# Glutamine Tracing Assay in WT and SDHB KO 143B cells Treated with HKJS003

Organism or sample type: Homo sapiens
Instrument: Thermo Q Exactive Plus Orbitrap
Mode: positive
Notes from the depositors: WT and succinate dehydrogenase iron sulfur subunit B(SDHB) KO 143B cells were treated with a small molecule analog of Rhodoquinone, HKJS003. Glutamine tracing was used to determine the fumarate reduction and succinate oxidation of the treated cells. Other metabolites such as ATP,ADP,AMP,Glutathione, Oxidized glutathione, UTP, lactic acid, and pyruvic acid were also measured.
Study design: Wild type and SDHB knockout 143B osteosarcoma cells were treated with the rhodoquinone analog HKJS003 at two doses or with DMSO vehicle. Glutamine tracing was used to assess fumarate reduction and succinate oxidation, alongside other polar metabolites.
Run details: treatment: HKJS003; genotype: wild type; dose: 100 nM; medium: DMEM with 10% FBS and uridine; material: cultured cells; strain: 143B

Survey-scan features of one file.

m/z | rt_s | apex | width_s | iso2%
620.192 | 514 | 3.6e5 | 10 | -
150.067 | 514 | 2.8e5 | 6 | -
337.084 | 514 | 2.5e5 | 14 | -
157.074 | 514 | 2.3e5 | 24 | -
648.188 | 514 | 1.9e5 | 9 | -
642.175 | 514 | 1.9e5 | 7 | -
334.087 | 514 | 1.8e5 | 14 | -
647.190 | 514 | 1.7e5 | 11 | -
151.064 | 514 | 1.4e5 | 6 | -
142.123 | 514 | 1.2e5 | 18 | -
122.072 | 514 | 1.1e5 | 21 | -
204.134 | 514 | 8.5e4 | 10 | -
126.128 | 514 | 7.9e4 | 10 | -
348.044 | 514 | 6.5e4 | 13 | -
352.061 | 516 | 4.5e5 | 14 | -
95.061 | 516 | 4.2e5 | 28 | -
238.076 | 516 | 3.3e5 | 11 | -
146.980 | 516 | 2.8e5 | 18 | -
86.061 | 516 | 2.6e5 | 20 | -
625.209 | 516 | 2.6e5 | 9 | -
311.083 | 516 | 2.3e5 | 11 | -
87.045 | 516 | 2.1e5 | 10 | -
233.059 | 516 | 1.9e5 | 10 | -
132.056 | 516 | 1.6e5 | 10 | -
91.055 | 516 | 1.0e5 | 18 | -
146.154 | 516 | 1.0e5 | 11 | -
391.085 | 516 | 8.8e4 | 6 | -
111.069 | 516 | 8.0e4 | 10 | -
116.017 | 516 | 7.7e4 | 10 | -
85.076 | 516 | 7.5e4 | 13 | -
211.200 | 516 | 7.5e4 | 10 | -
78.276 | 516 | 7.0e4 | 10 | -
670.167 | 516 | 6.1e4 | 7 | -
621.189 | 517 | 3.7e5 | 10 | -
626.206 | 517 | 3.4e5 | 10 | -
76.022 | 517 | 2.1e5 | 11 | -
311.094 | 517 | 1.9e5 | 13 | -
519.179 | 517 | 1.6e5 | 13 | -
347.044 | 517 | 1.4e5 | 13 | -
615.175 | 517 | 1.3e5 | 7 | -
296.082 | 517 | 1.0e5 | 7 | -
114.128 | 517 | 8.9e4 | 18 | -
139.050 | 517 | 8.8e4 | 10 | -
249.072 | 517 | 8.6e4 | 10 | -
190.107 | 517 | 8.5e4 | 14 | -
108.084 | 517 | 7.9e4 | 7 | -
101.116 | 517 | 7.1e4 | 13 | -
665.153 | 517 | 6.1e4 | 13 | -
210.087 | 517 | 4.4e4 | 9 | -
100.022 | 519 | 3.9e5 | 13 | -
524.196 | 519 | 2.3e5 | 11 | -
136.078 | 519 | 2.3e5 | 10 | -
333.083 | 519 | 2.1e5 | 16 | -
568.185 | 519 | 1.3e5 | 9 | -
109.076 | 519 | 1.2e5 | 18 | -
252.108 | 519 | 9.8e4 | 11 | -
116.127 | 519 | 5.7e4 | 17 | -
182.165 | 520 | 3.5e5 | 45 | -
242.077 | 520 | 3.0e5 | 7 | -
162.022 | 520 | 2.9e5 | 13 | -
107.047 | 520 | 2.2e5 | 18 | -
175.090 | 520 | 1.9e5 | 16 | -
101.060 | 520 | 1.9e5 | 14 | -
172.116 | 520 | 1.6e5 | 24 | -
158.081 | 520 | 1.5e5 | 16 | -
133.099 | 520 | 1.5e5 | 21 | -
239.073 | 520 | 1.3e5 | 11 | -
203.114 | 520 | 1.2e5 | 7 | -
99.092 | 520 | 1.1e5 | 23 | -
121.088 | 520 | 8.0e4 | 18 | -
73.085 | 520 | 6.7e4 | 16 | -
76.040 | 522 | 4.5e5 | 11 | -
137.071 | 522 | 2.8e5 | 13 | -
333.177 | 522 | 2.8e5 | 9 | -
194.085 | 522 | 1.7e5 | 33 | -
93.045 | 522 | 1.7e5 | 21 | -
202.180 | 522 | 1.4e5 | 26 | -
174.087 | 522 | 1.4e5 | 11 | -
328.114 | 522 | 1.4e5 | 8 | -
94.046 | 522 | 1.2e5 | 11 | -
335.184 | 522 | 8.4e4 | 10 | -
327.117 | 522 | 8.0e4 | 10 | -
105.059 | 523 | 3.6e5 | 10 | -
172.074 | 523 | 3.1e5 | 10 | -
105.065 | 523 | 2.5e5 | 13 | -
129.085 | 523 | 2.1e5 | 13 | -
82.052 | 523 | 2.0e5 | 10 | -
518.157 | 524 | 4.0e5 | 7 | -
519.154 | 524 | 3.3e5 | 7 | -
250.093 | 524 | 3.2e5 | 10 | -
198.053 | 524 | 3.2e5 | 10 | -
340.028 | 524 | 2.1e5 | 6 | -
496.174 | 524 | 2.0e5 | 16 | -
298.097 | 524 | 1.8e5 | 6 | -
177.077 | 524 | 1.7e5 | 10 | -
126.067 | 524 | 7.6e4 | 26 | -
118.061 | 526 | 4.5e5 | 11 | -
263.050 | 526 | 3.2e5 | 10 | -
513.139 | 526 | 3.2e5 | 10 | -
421.111 | 526 | 3.1e5 | 6 | -
146.081 | 526 | 1.6e5 | 18 | -
154.084 | 526 | 1.5e5 | 17 | -
79.022 | 526 | 1.4e5 | 37 | -
113.071 | 527 | 2.5e5 | 13 | -
284.033 | 527 | 2.2e5 | 18 | -
491.157 | 527 | 1.5e5 | 8 | -
297.589 | 529 | 2.2e5 | 17 | -
98.061 | 529 | 1.5e5 | 11 | -
115.087 | 529 | 1.2e5 | 13 | -
144.066 | 530 | 4.6e5 | 10 | -
184.054 | 530 | 4.5e5 | 9 | -
184.153 | 530 | 4.4e5 | 10 | -
140.011 | 530 | 3.7e5 | 20 | -
156.042 | 530 | 2.6e5 | 13 | -
480.654 | 531 | 2.9e5 | 7 | -
91.784 | 531 | 2.6e5 | 13 | -
405.095 | 531 | 2.5e5 | 13 | -
70.066 | 531 | 2.4e5 | 59 | -
287.173 | 531 | 1.3e5 | 7 | -
400.113 | 531 | 1.3e5 | 13 | -
80.973 | 531 | 8.3e4 | 14 | -
378.124 | 533 | 4.5e5 | 13 | -
469.657 | 533 | 3.3e5 | 10 | -
395.599 | 533 | 1.5e5 | 7 | -
79.042 | 533 | 1.1e5 | 33 | -
578.228 | 534 | 3.8e5 | 11 | -
286.591 | 534 | 2.9e5 | 17 | -
179.126 | 534 | 2.1e5 | 38 | -
561.195 | 534 | 2.1e5 | 9 | -
71.073 | 534 | 1.2e5 | 9 | -
133.105 | 534 | 8.6e4 | 13 | -
592.162 | 536 | 2.5e5 | 11 | -
304.187 | 536 | 1.8e5 | 9 | -
143.154 | 536 | 1.7e5 | 233 | -
184.055 | 537 | 4.0e5 | 9 | -
155.129 | 537 | 3.5e5 | 20 | -
449.089 | 537 | 2.4e5 | 14 | -
265.080 | 537 | 2.0e5 | 17 | -
151.035 | 537 | 1.8e5 | 37 | -
336.140 | 537 | 1.0e5 | 7 | -
184.037 | 539 | 1.2e5 | 17 | -
91.053 | 539 | 7.6e4 | 7 | -
87.094 | 539 | 7.0e4 | 29 | -
141.113 | 540 | 1.0e5 | 7 | -
92.037 | 541 | 2.2e5 | 209 | -
228.037 | 541 | 1.3e5 | 9 | -
179.049 | 541 | 7.5e4 | 20 | -
417.091 | 543 | 2.4e5 | 9 | -
428.179 | 543 | 8.2e4 | 7 | -
578.175 | 543 | 8.2e4 | 10 | -
264.055 | 543 | 7.2e4 | 19 | -
184.029 | 543 | 6.0e4 | 10 | -
430.030 | 543 | 5.6e4 | 13 | -
813.136 | 544 | 8.4e4 | 19 | -
455.076 | 544 | 7.9e4 | 7 | -
106.053 | 544 | 7.2e4 | 56 | -
155.082 | 544 | 4.9e4 | 7 | -
297.243 | 544 | 4.7e4 | 7 | -
280.163 | 544 | 3.7e4 | 17 | -
791.155 | 546 | 2.8e5 | 14 | 17
216.015 | 546 | 2.3e5 | 13 | -
234.025 | 546 | 2.3e5 | 14 | -
290.021 | 546 | 1.4e5 | 11 | -
340.028 | 546 | 1.4e5 | 16 | -
213.040 | 546 | 1.3e5 | 11 | -
194.033 | 546 | 8.4e4 | 9 | -
606.146 | 546 | 6.7e4 | 6 | -
433.196 | 546 | 6.3e4 | 9 | -
275.039 | 546 | 5.8e4 | 6 | -
82.066 | 546 | 5.7e4 | 26 | -
184.133 | 546 | 4.1e4 | 19 | -
423.079 | 547 | 3.1e5 | 9 | -
141.059 | 547 | 2.2e5 | 11 | -
616.046 | 547 | 1.4e5 | 9 | -
251.127 | 547 | 1.3e5 | 16 | -
255.147 | 547 | 8.3e4 | 11 | -
445.061 | 547 | 7.2e4 | 7 | -
119.085 | 547 | 6.3e4 | 88 | -
192.175 | 547 | 4.8e4 | 62 | -
145.097 | 547 | 4.3e4 | 7 | -
289.977 | 547 | 4.1e4 | 6 | -
168.066 | 549 | 2.1e5 | 13 | -
819.124 | 549 | 1.4e5 | 10 | -
97.042 | 549 | 9.1e4 | 11 | -
628.121 | 549 | 7.7e4 | 13 | -
195.017 | 549 | 7.5e4 | 6 | -
170.058 | 549 | 5.8e4 | 17 | -
163.054 | 549 | 5.5e4 | 55 | -
88.052 | 549 | 4.5e4 | 25 | -
251.185 | 549 | 4.0e4 | 10 | -
102.128 | 550 | 4.3e5 | 166 | -
187.073 | 550 | 4.3e5 | 13 | -
207.091 | 550 | 4.3e5 | 11 | -
245.113 | 550 | 4.2e5 | 13 | -
422.036 | 550 | 4.1e5 | 13 | -
144.066 | 550 | 3.6e5 | 13 | -
250.130 | 550 | 2.3e5 | 13 | -
126.055 | 550 | 1.4e5 | 14 | -
656.151 | 550 | 1.1e5 | 14 | -
169.063 | 550 | 1.0e5 | 11 | -
97.029 | 550 | 8.6e4 | 14 | -
399.250 | 550 | 6.4e4 | 87 | -
228.171 | 550 | 5.5e4 | 171 | -
109.029 | 550 | 5.5e4 | 6 | -
257.153 | 550 | 3.9e4 | 16 | -
211.133 | 550 | 3.6e4 | 17 | -
164.070 | 550 | 3.4e4 | 12 | -
625.116 | 551 | 2.9e5 | 14 | -
145.063 | 551 | 2.3e5 | 13 | -
189.080 | 551 | 2.3e5 | 11 | -
325.056 | 551 | 1.3e5 | 12 | -
616.152 | 551 | 1.0e5 | 10 | -
122.085 | 551 | 6.1e4 | 74 | -
387.153 | 551 | 6.0e4 | 6 | -
127.052 | 551 | 5.9e4 | 9 | -
144.102 | 551 | 5.8e4 | 16 | -
841.107 | 551 | 5.3e4 | 6 | -
325.044 | 551 | 5.1e4 | 16 | -
180.138 | 551 | 4.6e4 | 13 | -
227.201 | 551 | 4.4e4 | 16 | -
156.133 | 551 | 4.4e4 | 133 | -
154.098 | 551 | 3.8e4 | 80 | -
253.023 | 551 | 3.4e4 | 25 | -
630.072 | 553 | 3.8e5 | 16 | 15
653.147 | 553 | 3.8e5 | 14 | 15
260.053 | 553 | 1.6e5 | 7 | -
633.076 | 553 | 9.2e4 | 13 | -
256.144 | 553 | 8.3e4 | 14 | -
222.116 | 553 | 8.1e4 | 13 | -
309.095 | 553 | 8.0e4 | 27 | -
121.088 | 553 | 7.2e4 | 65 | -
757.089 | 553 | 6.5e4 | 12 | -
324.059 | 553 | 6.0e4 | 10 | -
160.133 | 553 | 4.7e4 | 48 | -
237.996 | 553 | 4.5e4 | 10 | -
289.144 | 554 | 1.7e5 | 20 | -
652.053 | 554 | 7.7e4 | 10 | -
283.130 | 554 | 7.5e4 | 13 | -
312.105 | 554 | 6.7e4 | 14 | -
313.321 | 554 | 3.6e4 | 20 | -
156.092 | 554 | 3.2e4 | 9 | -
91.055 | 556 | 7.8e4 | 20 | -
190.108 | 556 | 7.3e4 | 85 | -
276.119 | 556 | 6.1e4 | 10 | -
426.991 | 556 | 5.5e4 | 7 | -
235.093 | 556 | 4.8e4 | 22 | -
310.086 | 556 | 3.1e4 | 9 | -
155.129 | 557 | 4.0e5 | 213 | -
288.147 | 557 | 2.1e5 | 13 | -
214.969 | 557 | 1.3e5 | 10 | -
376.053 | 557 | 9.2e4 | 14 | -
262.103 | 557 | 4.7e4 | 25 | -
138.103 | 557 | 4.4e4 | 61 | -
231.098 | 559 | 2.2e5 | 12 | -
279.686 | 559 | 9.3e4 | 16 | -
350.327 | 559 | 7.1e4 | 52 | -
191.067 | 559 | 5.5e4 | 17 | -
168.138 | 559 | 4.8e4 | 216 | -
128.082 | 559 | 4.7e4 | 25 | -
365.106 | 559 | 4.6e4 | 10 | -
130.164 | 559 | 4.5e4 | 12 | -
399.145 | 560 | 3.5e5 | 16 | -
241.031 | 560 | 3.3e5 | 12 | -
275.171 | 560 | 2.3e5 | 12 | -
256.068 | 560 | 9.3e4 | 10 | -
402.136 | 560 | 5.1e4 | 10 | -
110.097 | 560 | 3.0e4 | 23 | -
196.010 | 562 | 2.3e5 | 12 | -
335.090 | 562 | 2.2e5 | 19 | -
222.029 | 562 | 1.7e5 | 16 | -
280.150 | 562 | 7.3e4 | 12 | -
482.188 | 562 | 6.9e4 | 9 | -
389.121 | 562 | 5.7e4 | 14 | -
93.045 | 562 | 5.5e4 | 16 | -
264.146 | 562 | 5.5e4 | 12 | -
379.075 | 562 | 5.3e4 | 9 | -
190.993 | 562 | 5.1e4 | 9 | -
192.088 | 562 | 4.4e4 | 10 | -
263.013 | 562 | 4.3e4 | 9 | -
236.165 | 562 | 4.2e4 | 33 | -
183.102 | 562 | 2.9e4 | 12 | -
460.206 | 562 | 2.8e4 | 6 | -
304.138 | 563 | 3.1e5 | 10 | -
283.153 | 563 | 1.2e5 | 12 | -
315.095 | 563 | 1.1e5 | 9 | -
259.129 | 563 | 9.1e4 | 12 | -
320.112 | 563 | 7.8e4 | 7 | -
436.075 | 563 | 5.9e4 | 9 | -
183.169 | 563 | 4.5e4 | 12 | -
305.981 | 563 | 3.5e4 | 9 | -
312.178 | 564 | 1.1e5 | 9 | -
321.103 | 564 | 9.6e4 | 9 | -
281.153 | 564 | 6.2e4 | 9 | -
157.074 | 564 | 6.0e4 | 17 | -
185.128 | 564 | 3.0e4 | 16 | -
240.109 | 564 | 2.9e4 | 10 | -
458.057 | 564 | 2.6e4 | 7 | -
262.151 | 566 | 4.3e5 | 12 | -
234.077 | 566 | 4.2e5 | 12 | -
132.077 | 566 | 3.6e5 | 6 | -
225.173 | 566 | 3.3e5 | 13 | -
204.135 | 566 | 3.2e5 | 10 | -
250.051 | 566 | 3.0e5 | 10 | -
129.139 | 566 | 2.9e5 | 13 | -
101.108 | 566 | 2.7e5 | 45 | -
156.991 | 566 | 2.2e5 | 30 | -
112.112 | 566 | 1.9e5 | 15 | -
151.035 | 566 | 1.5e5 | 19 | -
176.069 | 566 | 1.4e5 | 12 | -
284.172 | 566 | 1.4e5 | 12 | -
336.087 | 566 | 1.3e5 | 19 | -
228.037 | 566 | 1.3e5 | 15 | -
284.033 | 566 | 1.1e5 | 15 | -
158.986 | 566 | 9.0e4 | 38 | -
203.223 | 566 | 8.6e4 | 12 | -
198.051 | 566 | 7.1e4 | 12 | -
310.189 | 566 | 6.5e4 | 10 | -
326.120 | 566 | 5.3e4 | 7 | -
347.168 | 566 | 5.2e4 | 12 | -
293.085 | 566 | 5.0e4 | 6 | -
143.118 | 566 | 4.4e4 | 16 | -
331.070 | 566 | 4.1e4 | 10 | -
120.973 | 566 | 3.9e4 | 9 | -
128.954 | 567 | 1.9e5 | 12 | -
330.073 | 567 | 1.6e5 | 19 | -
303.178 | 567 | 1.2e5 | 16 | -
274.990 | 567 | 1.1e5 | 12 | -
178.059 | 567 | 8.4e4 | 15 | -
122.007 | 567 | 6.9e4 | 12 | -
282.182 | 567 | 6.9e4 | 10 | -
130.164 | 567 | 5.0e4 | 10 | -
144.928 | 567 | 5.0e4 | 9 | -
268.103 | 567 | 3.4e4 | 14 | -
351.064 | 567 | 3.3e4 | 9 | -
198.017 | 567 | 3.2e4 | 16 | -
194.154 | 567 | 3.0e4 | 19 | -
289.162 | 569 | 1.8e5 | 9 | -
261.156 | 569 | 9.8e4 | 10 | -
89.108 | 569 | 8.2e4 | 17 | -
126.103 | 569 | 3.8e4 | 9 | -
391.284 | 569 | 3.4e4 | 20 | -
185.184 | 569 | 3.2e4 | 17 | -
201.160 | 569 | 2.9e4 | 9 | -
104.071 | 570 | 3.6e5 | 228 | -
74.095 | 570 | 1.4e5 | 32 | -
536.374 | 570 | 4.0e4 | 20 | -
214.108 | 570 | 3.7e4 | 9 | -
253.008 | 572 | 9.6e4 | 16 | -
97.029 | 572 | 7.3e4 | 12 | -
363.999 | 572 | 7.1e4 | 6 | -
326.014 | 572 | 6.8e4 | 7 | -
263.124 | 572 | 5.8e4 | 7 | -
305.001 | 572 | 5.0e4 | 10 | -
300.892 | 572 | 4.8e4 | 7 | -
324.059 | 572 | 4.0e4 | 7 | -
144.175 | 572 | 4.0e4 | 13 | -
152.082 | 572 | 3.2e4 | 13 | -
184.133 | 572 | 3.2e4 | 7 | -
196.133 | 572 | 3.0e4 | 20 | -
283.019 | 573 | 2.1e5 | 20 | -
209.059 | 573 | 1.2e5 | 16 | -
342.017 | 573 | 5.9e4 | 9 | -
304.032 | 573 | 4.4e4 | 6 | -
220.206 | 573 | 4.3e4 | 38 | -
227.201 | 573 | 3.6e4 | 12 | -
570.458 | 573 | 3.6e4 | 33 | -
127.123 | 573 | 3.4e4 | 29 | -
142.027 | 573 | 3.4e4 | 7 | -
420.332 | 573 | 2.9e4 | 17 | -
325.056 | 575 | 6.0e4 | 13 | -
267.039 | 575 | 3.8e4 | 16 | -
248.237 | 575 | 3.5e4 | 17 | -
172.146 | 575 | 3.4e4 | 14 | -
142.142 | 575 | 3.3e4 | 25 | -
239.201 | 575 | 3.2e4 | 10 | -
225.185 | 575 | 2.7e4 | 14 | -
357.056 | 576 | 1.2e5 | 10 | -
141.114 | 576 | 8.4e4 | 197 | -
560.471 | 576 | 5.6e4 | 91 | -
97.085 | 576 | 3.0e4 | 29 | -
183.102 | 576 | 2.8e4 | 7 | -
142.098 | 576 | 2.8e4 | 13 | -
290.146 | 578 | 1.8e5 | 16 | -
306.095 | 578 | 1.4e5 | 19 | -
358.876 | 578 | 1.1e5 | 20 | -
378.966 | 578 | 8.3e4 | 14 | -
91.054 | 578 | 6.8e4 | 14 | -
380.132 | 578 | 6.2e4 | 10 | -
184.067 | 578 | 6.0e4 | 12 | -
120.966 | 578 | 4.5e4 | 19 | -
168.102 | 578 | 3.6e4 | 30 | -
132.066 | 578 | 3.0e4 | 16 | -
109.029 | 579 | 2.7e5 | 12 | -
134.027 | 579 | 2.4e5 | 13 | -
267.065 | 579 | 2.0e5 | 13 | -
336.894 | 579 | 1.5e5 | 16 | -
438.842 | 579 | 1.0e5 | 14 | -
315.102 | 579 | 7.3e4 | 85 | -
184.083 | 579 | 6.3e4 | 14 | -
256.928 | 579 | 5.1e4 | 16 | -
